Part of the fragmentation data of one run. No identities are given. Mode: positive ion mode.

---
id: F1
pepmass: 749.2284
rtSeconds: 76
x: [149.062, 163.057, 167.068, 177.055, 195.065, 196.069, 197.071, 213.076, 214.081, 215.093, 325.113, 339.100, 357.120, 375.126]
abundance: [7, 5, 7, 11, 100, 13, 3, 83, 9, 3, 2, 2, 3, 3]

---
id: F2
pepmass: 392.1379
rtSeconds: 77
x: [71.019, 121.064, 137.066, 149.061, 159.037, 167.073, 177.054, 178.058, 179.070, 195.065, 195.140, 196.066, 196.106, 200.993]
abundance: [6, 17, 5, 100, 6, 21, 62, 9, 13, 67, 7, 11, 9, 5]

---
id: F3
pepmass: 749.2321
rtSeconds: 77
x: [149.061, 163.063, 167.069, 177.054, 195.065, 196.067, 197.077, 213.076, 214.077, 325.110, 339.105, 357.120, 375.127]
abundance: [11, 5, 14, 14, 100, 17, 4, 85, 16, 3, 4, 5, 4]

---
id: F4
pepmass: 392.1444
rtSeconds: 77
x: [81.069, 93.067, 105.070, 107.845, 121.063, 122.060, 131.051, 133.060, 135.079, 145.053, 149.059, 150.064, 159.040, 160.057, 167.071, 177.053, 178.056, 179.067, 195.064, 197.070, 213.073, 371.040]
abundance: [8, 5, 6, 5, 13, 6, 4, 5, 5, 8, 100, 10, 8, 7, 19, 50, 9, 20, 50, 6, 5, 4]

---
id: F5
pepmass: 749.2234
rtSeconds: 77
x: [149.061, 163.060, 167.073, 177.054, 179.070, 195.066, 196.067, 197.086, 213.077, 214.079, 325.108, 357.116, 375.128]
abundance: [11, 4, 4, 12, 2, 100, 9, 2, 85, 10, 3, 4, 3]

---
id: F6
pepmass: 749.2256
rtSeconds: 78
x: [149.059, 163.062, 167.072, 177.054, 195.066, 196.068, 197.077, 213.075, 214.079, 215.096, 325.113, 339.117, 357.117, 375.130]
abundance: [12, 3, 8, 14, 100, 9, 2, 76, 7, 3, 7, 2, 5, 4]

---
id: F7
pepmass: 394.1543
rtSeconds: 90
x: [81.069, 85.027, 111.044, 119.044, 127.037, 133.064, 135.082, 136.080, 137.059, 151.070, 152.092, 161.062, 163.072, 169.082, 179.070, 180.078, 189.059, 191.997, 197.079, 215.095]
abundance: [9, 3, 3, 3, 2, 6, 23, 5, 5, 9, 3, 17, 2, 4, 100, 7, 3, 3, 21, 22]

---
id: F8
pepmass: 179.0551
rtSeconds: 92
x: [77.039, 79.053, 80.024, 81.069, 90.045, 91.054, 103.055, 105.041, 105.071, 115.053, 118.041, 119.052, 125.021, 133.029, 133.063, 135.051, 135.076, 146.035, 151.072, 152.082, 161.057, 163.050]
abundance: [22, 60, 10, 27, 7, 25, 26, 10, 100, 7, 25, 12, 14, 8, 31, 9, 18, 7, 9, 8, 39, 13]

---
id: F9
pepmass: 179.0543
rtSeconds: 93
x: [77.038, 79.054, 80.065, 81.069, 89.053, 90.045, 91.054, 92.054, 103.055, 105.070, 106.075, 115.054, 118.046, 119.046, 125.019, 133.064, 135.045, 135.081, 145.027, 146.033, 161.062, 163.041]
abundance: [23, 59, 9, 27, 9, 17, 26, 7, 25, 100, 21, 8, 7, 13, 10, 33, 7, 11, 7, 11, 37, 6]

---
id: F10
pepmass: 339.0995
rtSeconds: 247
x: [91.050, 119.048, 139.044, 147.044, 148.044, 163.035, 165.053, 177.054, 231.097]
abundance: [3, 12, 4, 100, 12, 2, 5, 2, 2]

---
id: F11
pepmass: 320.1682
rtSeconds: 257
x: [148.112, 160.105, 188.140, 228.170, 230.188, 256.166, 258.182, 266.146, 274.180, 275.189, 276.196, 284.165, 284.199, 302.177, 303.181, 303.270, 304.180]
abundance: [19, 18, 11, 20, 41, 32, 11, 10, 100, 10, 59, 17, 18, 95, 30, 10, 10]

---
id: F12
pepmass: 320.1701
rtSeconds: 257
x: [95.083, 106.064, 107.075, 123.079, 123.124, 160.116, 214.157, 228.172, 230.191, 256.172, 257.159, 258.179, 274.181, 275.179, 276.200, 277.201, 284.162, 302.180, 302.366, 303.167, 303.245]
abundance: [17, 13, 17, 10, 11, 14, 11, 10, 29, 32, 10, 17, 100, 15, 33, 17, 17, 93, 15, 20, 10]

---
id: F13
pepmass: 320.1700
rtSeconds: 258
x: [92.046, 105.069, 134.096, 162.085, 214.154, 230.184, 256.166, 257.181, 258.186, 274.178, 276.193, 277.215, 284.170, 302.173, 303.180]
abundance: [10, 6, 6, 8, 12, 19, 24, 6, 9, 50, 26, 6, 11, 100, 11]

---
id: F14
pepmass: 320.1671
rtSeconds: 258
x: [106.063, 122.049, 214.155, 228.160, 228.199, 230.187, 237.025, 256.175, 257.170, 258.189, 260.159, 274.181, 275.180, 276.194, 276.331, 277.197, 284.162, 285.251, 302.177, 303.190]
abundance: [23, 8, 19, 9, 8, 40, 7, 20, 10, 8, 8, 59, 15, 34, 9, 12, 14, 9, 100, 20]

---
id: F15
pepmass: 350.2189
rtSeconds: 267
x: [92.059, 93.063, 133.115, 172.116, 256.159, 262.176, 268.228, 274.175, 286.216, 287.236, 296.186, 314.211, 315.214, 316.216, 332.219, 333.217, 334.225]
abundance: [8, 5, 5, 8, 6, 5, 5, 8, 37, 5, 6, 45, 14, 6, 100, 17, 6]

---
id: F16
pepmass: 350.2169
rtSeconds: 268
x: [109.108, 160.119, 192.128, 206.108, 227.163, 252.185, 256.174, 268.203, 274.183, 286.214, 287.216, 296.202, 314.209, 315.211, 332.220, 333.224, 333.270, 334.248]
abundance: [6, 14, 5, 5, 7, 5, 6, 5, 23, 40, 16, 7, 53, 15, 100, 30, 10, 8]

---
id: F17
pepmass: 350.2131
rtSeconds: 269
x: [105.071, 107.084, 228.180, 256.184, 272.199, 274.176, 286.216, 287.217, 296.247, 314.207, 315.209, 316.220, 332.222, 333.224]
abundance: [7, 6, 6, 7, 11, 10, 19, 10, 9, 49, 20, 6, 100, 34]

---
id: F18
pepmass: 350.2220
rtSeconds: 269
x: [109.094, 121.094, 135.111, 148.125, 188.154, 216.172, 230.195, 258.200, 268.202, 274.187, 286.221, 287.216, 296.197, 314.207, 315.218, 332.219, 333.226, 334.233]
abundance: [4, 6, 5, 5, 4, 4, 4, 5, 4, 9, 24, 9, 13, 52, 16, 100, 27, 5]

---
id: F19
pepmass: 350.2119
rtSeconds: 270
x: [121.097, 162.113, 189.063, 230.153, 244.186, 254.191, 256.167, 260.972, 262.185, 262.217, 268.219, 274.182, 278.190, 286.217, 296.201, 313.206, 314.210, 315.235, 316.253, 332.222, 333.219, 334.221]
abundance: [4, 5, 6, 4, 6, 4, 7, 5, 4, 6, 5, 10, 4, 20, 5, 5, 52, 6, 4, 100, 19, 10]

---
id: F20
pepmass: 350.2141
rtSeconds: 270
x: [71.049, 106.063, 149.137, 173.124, 216.176, 228.172, 244.208, 256.188, 262.189, 268.202, 272.202, 274.178, 286.221, 287.222, 296.198, 297.195, 314.210, 315.212, 332.221, 332.346, 333.229, 334.229]
abundance: [6, 5, 7, 5, 5, 7, 4, 5, 8, 5, 4, 11, 18, 7, 11, 5, 64, 16, 100, 5, 27, 5]

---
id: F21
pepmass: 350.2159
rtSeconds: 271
x: [135.109, 174.081, 228.181, 244.165, 244.202, 256.177, 262.179, 263.202, 269.230, 274.196, 286.217, 287.218, 296.283, 297.201, 314.212, 315.216, 332.219, 333.223, 334.227]
abundance: [4, 6, 4, 5, 5, 8, 5, 4, 4, 14, 46, 6, 4, 5, 66, 22, 100, 22, 8]

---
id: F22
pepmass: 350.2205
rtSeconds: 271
x: [106.064, 107.089, 144.077, 228.172, 228.203, 262.183, 268.210, 274.178, 274.221, 286.216, 287.220, 293.091, 296.192, 312.162, 314.211, 315.223, 316.230, 332.224, 333.222, 334.212]
abundance: [9, 4, 6, 7, 6, 9, 10, 17, 5, 36, 5, 5, 5, 5, 58, 13, 4, 100, 23, 5]

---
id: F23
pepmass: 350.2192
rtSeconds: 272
x: [95.081, 133.096, 135.115, 160.113, 192.091, 216.197, 229.163, 244.161, 256.167, 263.182, 272.201, 272.257, 274.180, 275.181, 278.216, 286.219, 287.221, 296.209, 314.208, 315.213, 332.224, 333.224]
abundance: [4, 4, 6, 4, 7, 4, 4, 4, 4, 4, 4, 4, 5, 6, 5, 22, 9, 7, 55, 19, 100, 21]

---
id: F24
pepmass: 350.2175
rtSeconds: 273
x: [71.045, 95.082, 106.066, 107.084, 132.080, 148.131, 228.176, 244.180, 256.168, 262.180, 268.250, 274.186, 286.216, 287.237, 290.194, 296.198, 314.213, 315.215, 332.221, 333.220, 333.312, 334.228]
abundance: [4, 5, 6, 3, 3, 4, 7, 4, 7, 6, 5, 10, 38, 9, 4, 4, 62, 15, 100, 25, 5, 4]

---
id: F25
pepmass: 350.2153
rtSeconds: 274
x: [95.090, 174.124, 181.066, 228.173, 254.184, 256.172, 262.187, 268.210, 272.193, 274.178, 286.217, 287.225, 288.220, 296.200, 296.255, 314.208, 315.211, 316.219, 332.221, 332.408, 333.222, 334.220]
abundance: [5, 5, 3, 7, 4, 5, 3, 7, 3, 11, 22, 12, 3, 5, 4, 67, 16, 3, 100, 3, 28, 3]

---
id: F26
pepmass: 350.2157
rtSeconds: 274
x: [69.066, 93.080, 135.111, 149.071, 174.143, 188.151, 228.191, 230.148, 244.175, 256.168, 262.183, 268.201, 274.173, 286.220, 287.213, 296.199, 314.211, 315.215, 332.223, 333.223, 334.243]
abundance: [3, 3, 3, 2, 2, 3, 3, 2, 3, 4, 4, 4, 6, 14, 5, 6, 51, 12, 100, 16, 3]

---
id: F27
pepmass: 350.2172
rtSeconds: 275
x: [106.066, 121.102, 121.127, 135.115, 145.110, 228.174, 244.165, 262.183, 268.208, 272.209, 274.181, 286.217, 287.222, 288.267, 296.191, 297.219, 314.211, 315.213, 316.260, 332.220, 333.225, 334.230]
abundance: [3, 3, 3, 4, 3, 4, 7, 4, 6, 3, 5, 22, 3, 3, 5, 4, 48, 15, 3, 100, 19, 4]

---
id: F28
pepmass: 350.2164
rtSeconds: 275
x: [95.088, 107.098, 175.139, 228.169, 230.137, 244.173, 244.207, 256.174, 262.181, 268.209, 273.206, 274.176, 286.215, 287.237, 290.201, 296.198, 305.266, 314.213, 315.213, 332.223, 333.223, 334.222]
abundance: [3, 3, 3, 7, 3, 5, 5, 4, 9, 7, 3, 10, 31, 4, 4, 7, 3, 58, 14, 100, 27, 4]

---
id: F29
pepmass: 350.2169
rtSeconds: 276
x: [92.047, 135.117, 153.125, 228.182, 230.152, 244.165, 254.196, 262.178, 268.212, 271.184, 272.189, 274.181, 286.216, 287.221, 296.203, 297.198, 314.212, 315.212, 332.220, 332.319, 333.225, 334.231]
abundance: [4, 7, 4, 5, 4, 5, 4, 5, 6, 3, 3, 9, 23, 5, 9, 4, 71, 13, 100, 4, 25, 5]

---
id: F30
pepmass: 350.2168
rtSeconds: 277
x: [88.072, 105.071, 106.063, 135.117, 218.101, 226.160, 228.178, 244.206, 256.177, 262.185, 268.204, 273.254, 274.183, 275.186, 286.218, 287.222, 296.199, 314.210, 315.219, 332.221, 333.224, 334.236]
abundance: [3, 3, 5, 5, 3, 3, 6, 3, 3, 6, 3, 3, 6, 3, 26, 6, 7, 53, 15, 100, 18, 4]

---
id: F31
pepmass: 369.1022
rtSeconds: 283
x: [145.030, 146.054, 149.073, 149.120, 177.054, 178.058]
abundance: [20, 6, 4, 5, 100, 14]

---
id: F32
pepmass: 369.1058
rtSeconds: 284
x: [145.028, 177.056, 178.055, 195.066, 367.195]
abundance: [18, 100, 17, 4, 4]

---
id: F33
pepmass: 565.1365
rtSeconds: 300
x: [325.072, 337.068, 379.081, 397.091, 409.088, 410.091, 415.106, 427.105, 428.100, 445.107, 457.107, 469.110, 470.116, 481.114, 493.107, 499.120, 511.124, 512.118, 529.131, 530.144, 547.141, 548.146]
abundance: [21, 20, 39, 26, 71, 17, 21, 100, 26, 35, 34, 30, 18, 25, 23, 41, 73, 18, 76, 28, 54, 19]

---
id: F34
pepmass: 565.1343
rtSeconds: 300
x: [337.062, 379.078, 391.082, 397.089, 409.094, 410.094, 427.102, 428.116, 445.113, 457.109, 469.113, 470.109, 475.115, 481.119, 493.108, 499.135, 511.124, 512.128, 529.132, 530.136, 547.150, 548.145]
abundance: [20, 31, 25, 40, 74, 26, 100, 19, 33, 44, 44, 28, 17, 28, 32, 36, 70, 30, 94, 26, 51, 23]

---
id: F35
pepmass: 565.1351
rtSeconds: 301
x: [325.070, 337.072, 355.072, 379.080, 391.082, 397.089, 409.087, 415.106, 427.101, 439.101, 445.110, 457.110, 469.119, 475.113, 481.112, 493.118, 499.136, 511.120, 512.119, 529.127, 530.144, 547.140]
abundance: [15, 19, 17, 41, 21, 18, 69, 23, 100, 20, 40, 29, 30, 24, 22, 27, 29, 59, 24, 65, 25, 41]

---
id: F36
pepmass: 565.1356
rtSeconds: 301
x: [325.070, 379.080, 391.073, 397.094, 409.091, 415.097, 427.100, 428.102, 445.109, 446.111, 457.126, 469.109, 475.121, 481.118, 493.114, 499.126, 511.124, 512.124, 529.134, 530.140, 547.149, 548.141]
abundance: [12, 30, 15, 22, 58, 17, 100, 24, 38, 13, 17, 20, 14, 25, 23, 33, 75, 22, 53, 26, 29, 22]

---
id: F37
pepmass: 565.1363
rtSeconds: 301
x: [325.070, 355.081, 379.084, 397.093, 409.092, 410.089, 427.103, 428.104, 428.157, 445.108, 457.112, 469.116, 481.114, 493.114, 499.126, 500.133, 511.125, 512.119, 529.132, 530.140, 547.146, 548.142]
abundance: [25, 25, 45, 33, 83, 22, 100, 24, 20, 48, 32, 37, 42, 25, 56, 18, 77, 20, 72, 23, 59, 17]

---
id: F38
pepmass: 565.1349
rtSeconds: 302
x: [325.066, 379.082, 391.074, 397.086, 409.088, 410.104, 415.093, 427.101, 428.099, 439.097, 445.116, 457.109, 469.111, 475.108, 481.109, 493.113, 499.128, 511.128, 512.124, 529.136, 547.144, 548.137]
abundance: [19, 29, 18, 20, 87, 14, 13, 100, 25, 18, 29, 25, 14, 14, 31, 26, 37, 61, 22, 64, 42, 17]

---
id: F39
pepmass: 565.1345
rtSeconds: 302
x: [325.068, 337.061, 379.085, 409.086, 410.100, 421.092, 427.103, 428.105, 439.103, 445.106, 457.109, 469.111, 475.111, 481.108, 493.107, 499.123, 511.124, 512.126, 529.138, 530.138, 547.145, 548.149]
abundance: [14, 21, 35, 77, 31, 13, 100, 32, 15, 31, 14, 22, 17, 30, 15, 42, 54, 26, 61, 15, 33, 18]

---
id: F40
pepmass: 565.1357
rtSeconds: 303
x: [325.066, 379.081, 391.081, 397.094, 409.090, 427.101, 428.107, 445.108, 457.107, 469.106, 475.098, 481.121, 482.115, 493.099, 499.126, 511.120, 512.126, 529.132, 530.135, 547.139, 548.143, 565.142]
abundance: [12, 37, 22, 24, 70, 100, 25, 30, 25, 22, 16, 36, 17, 15, 21, 60, 16, 60, 24, 36, 15, 17]

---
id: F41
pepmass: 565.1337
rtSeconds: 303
x: [325.070, 379.082, 391.079, 397.093, 409.088, 410.088, 427.101, 428.104, 439.100, 445.108, 457.109, 458.115, 469.108, 475.113, 481.116, 493.102, 499.125, 511.128, 512.114, 529.137, 547.142, 548.150]
abundance: [18, 32, 26, 22, 100, 18, 84, 34, 16, 37, 26, 18, 22, 18, 39, 19, 39, 65, 30, 66, 49, 26]

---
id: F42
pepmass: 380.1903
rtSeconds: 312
x: [224.035, 239.197, 256.167, 258.186, 274.176, 276.204, 277.202, 302.179, 303.149, 303.189, 320.182, 321.189]
abundance: [5, 5, 6, 8, 24, 8, 5, 30, 6, 7, 100, 20]

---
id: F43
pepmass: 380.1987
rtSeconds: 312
x: [123.103, 253.127, 274.196, 276.197, 284.171, 302.174, 303.182, 320.186, 320.295, 321.198, 378.201]
abundance: [6, 5, 13, 17, 5, 50, 5, 100, 7, 31, 5]

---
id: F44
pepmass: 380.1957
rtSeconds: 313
x: [260.160, 274.182, 275.190, 276.197, 277.209, 284.168, 302.174, 303.183, 320.185, 321.189]
abundance: [5, 15, 5, 14, 4, 5, 27, 13, 100, 24]

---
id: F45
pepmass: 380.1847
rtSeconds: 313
x: [153.130, 161.121, 181.077, 214.170, 256.167, 274.181, 276.194, 302.173, 303.172, 320.183, 321.184, 322.206]
abundance: [6, 6, 5, 6, 12, 20, 10, 27, 12, 100, 25, 7]

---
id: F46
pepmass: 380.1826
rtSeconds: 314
x: [106.062, 134.089, 240.778, 256.170, 258.198, 274.181, 276.192, 277.199, 284.160, 302.173, 303.171, 320.185, 321.181]
abundance: [4, 4, 4, 8, 5, 13, 15, 8, 5, 34, 6, 100, 16]

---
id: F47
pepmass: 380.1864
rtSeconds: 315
x: [199.134, 256.162, 272.152, 274.191, 276.194, 276.261, 277.202, 284.172, 302.179, 302.348, 303.177, 303.230, 318.166, 320.184, 321.190, 322.190, 364.247]
abundance: [5, 4, 5, 7, 6, 5, 5, 3, 34, 5, 7, 4, 4, 100, 19, 6, 6]

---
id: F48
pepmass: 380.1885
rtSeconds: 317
x: [92.045, 173.097, 256.171, 258.182, 274.181, 275.177, 276.193, 302.174, 303.175, 304.166, 320.185, 321.185, 322.226]
abundance: [3, 3, 4, 5, 22, 7, 9, 34, 6, 3, 100, 19, 4]

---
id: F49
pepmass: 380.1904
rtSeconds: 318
x: [189.077, 256.164, 258.180, 274.180, 274.217, 275.175, 276.194, 277.192, 284.167, 302.171, 303.173, 320.186, 320.311, 321.185, 322.186]
abundance: [4, 7, 5, 12, 6, 5, 12, 5, 9, 37, 5, 100, 6, 29, 4]

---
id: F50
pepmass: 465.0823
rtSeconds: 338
x: [85.028, 97.027, 141.130, 153.130, 289.069, 303.051, 304.055]
abundance: [14, 5, 4, 7, 5, 100, 15]

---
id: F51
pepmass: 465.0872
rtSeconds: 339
x: [85.028, 97.029, 141.148, 145.050, 303.050, 303.176, 304.064, 305.093]
abundance: [19, 6, 4, 6, 100, 4, 18, 5]

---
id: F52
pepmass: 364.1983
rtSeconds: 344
x: [121.016, 121.096, 125.118, 189.000, 200.136, 258.189, 286.182, 304.191, 305.193, 305.247, 349.223]
abundance: [6, 8, 5, 6, 6, 9, 13, 100, 31, 8, 5]

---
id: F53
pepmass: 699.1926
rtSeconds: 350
x: [85.026, 105.065, 149.050, 163.041, 164.040, 165.044, 167.066, 177.053, 178.055, 181.048, 195.065, 235.048, 255.070, 311.082, 325.092, 326.093, 339.094, 343.116, 357.096, 359.118, 376.100, 487.145]
abundance: [5, 6, 4, 100, 16, 5, 8, 18, 5, 29, 20, 6, 4, 6, 43, 6, 6, 6, 19, 4, 5, 6]

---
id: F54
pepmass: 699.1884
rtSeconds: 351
x: [85.027, 145.052, 149.058, 150.067, 163.039, 164.043, 167.070, 177.053, 181.050, 195.065, 311.094, 321.099, 325.087, 326.094, 327.092, 339.106, 343.114, 357.096, 358.115, 375.108, 519.143, 519.257]
abundance: [4, 4, 10, 3, 100, 15, 3, 13, 37, 30, 4, 4, 31, 6, 3, 7, 3, 9, 3, 3, 4, 5]

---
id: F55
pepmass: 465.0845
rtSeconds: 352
x: [85.028, 97.028, 127.038, 145.054, 303.049, 304.054, 305.066]
abundance: [11, 5, 5, 3, 100, 18, 2]

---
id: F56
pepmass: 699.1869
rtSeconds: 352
x: [85.031, 145.046, 149.057, 150.081, 163.038, 164.043, 167.082, 175.025, 177.059, 181.050, 182.055, 195.066, 196.067, 247.060, 295.108, 311.089, 325.091, 326.100, 339.103, 357.097, 358.087, 520.137]
abundance: [3, 8, 2, 3, 100, 10, 2, 2, 10, 27, 6, 20, 3, 2, 3, 3, 25, 6, 6, 14, 3, 3]

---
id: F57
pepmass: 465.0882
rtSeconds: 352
x: [85.028, 97.032, 127.041, 137.156, 145.051, 155.146, 173.152, 287.051, 303.049, 304.050, 305.054]
abundance: [11, 5, 5, 2, 5, 2, 2, 3, 100, 20, 4]

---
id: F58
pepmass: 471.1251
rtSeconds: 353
x: [71.049, 85.029, 86.037, 87.047, 97.025, 111.042, 129.055, 135.044, 147.062, 163.039, 164.042, 166.076, 181.044, 325.087]
abundance: [24, 41, 3, 3, 3, 3, 25, 2, 9, 100, 7, 2, 5, 13]

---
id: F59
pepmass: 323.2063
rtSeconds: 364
x: [89.035, 91.055, 95.084, 97.032, 105.067, 107.086, 109.109, 119.088, 121.099, 123.112, 133.100, 135.042, 145.032, 145.098, 161.135, 163.039, 164.044, 171.116, 175.153, 185.129, 251.200, 287.202]
abundance: [7, 8, 13, 6, 6, 8, 9, 7, 11, 8, 11, 12, 13, 10, 6, 100, 6, 6, 6, 9, 6, 9]

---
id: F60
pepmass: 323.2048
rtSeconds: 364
x: [85.026, 93.069, 95.083, 97.028, 105.070, 109.100, 111.080, 119.082, 121.103, 133.100, 135.042, 135.117, 145.030, 145.102, 147.118, 149.129, 163.037, 163.116, 164.046, 189.129, 241.188, 287.203]
abundance: [11, 10, 9, 10, 8, 9, 10, 15, 9, 14, 10, 9, 13, 7, 8, 9, 100, 10, 8, 8, 8, 9]

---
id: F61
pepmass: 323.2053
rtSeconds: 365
x: [69.032, 81.070, 93.069, 95.087, 99.084, 107.089, 109.097, 119.084, 121.098, 135.116, 139.115, 145.031, 157.100, 159.114, 161.128, 163.038, 163.109, 171.116, 173.134, 175.147, 241.187, 287.198]
abundance: [9, 8, 7, 9, 7, 10, 9, 8, 9, 13, 7, 9, 8, 10, 10, 100, 7, 10, 7, 10, 11, 10]

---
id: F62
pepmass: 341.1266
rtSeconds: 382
x: [105.075, 107.086, 109.100, 135.119, 137.059, 145.103, 159.116, 161.058, 175.072, 187.081, 199.072, 231.082, 241.200, 248.084, 251.108, 252.109, 259.074, 269.187, 279.101, 280.105, 291.098, 311.127]
abundance: [10, 12, 9, 10, 100, 9, 9, 12, 27, 15, 18, 10, 12, 12, 37, 14, 14, 11, 11, 14, 14, 18]

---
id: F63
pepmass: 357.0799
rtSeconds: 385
x: [89.037, 117.036, 123.045, 131.049, 145.030, 159.039, 159.116, 163.038, 164.044, 175.040, 177.054, 201.062, 217.050, 225.095, 235.063, 241.084, 251.110, 265.088, 283.093, 293.077, 311.093, 321.067]
abundance: [4, 7, 8, 7, 5, 8, 4, 100, 14, 37, 40, 4, 5, 6, 5, 4, 5, 10, 6, 15, 8, 4]

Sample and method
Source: Eremophila cryptothrix
Mass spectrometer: micrOTOF-Q II
Preparation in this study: Leaf material extracted (weight normalised), 50% acetonitrile extract, LC-MS/MS on micrOTOF-Q II, used for feature-based molecular networking.
Study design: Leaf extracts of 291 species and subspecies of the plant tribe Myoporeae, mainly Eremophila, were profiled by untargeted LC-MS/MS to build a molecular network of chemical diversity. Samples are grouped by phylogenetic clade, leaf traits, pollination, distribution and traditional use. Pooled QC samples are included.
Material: leaf extract
Setting: eremean
Phylogenetic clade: h11
Data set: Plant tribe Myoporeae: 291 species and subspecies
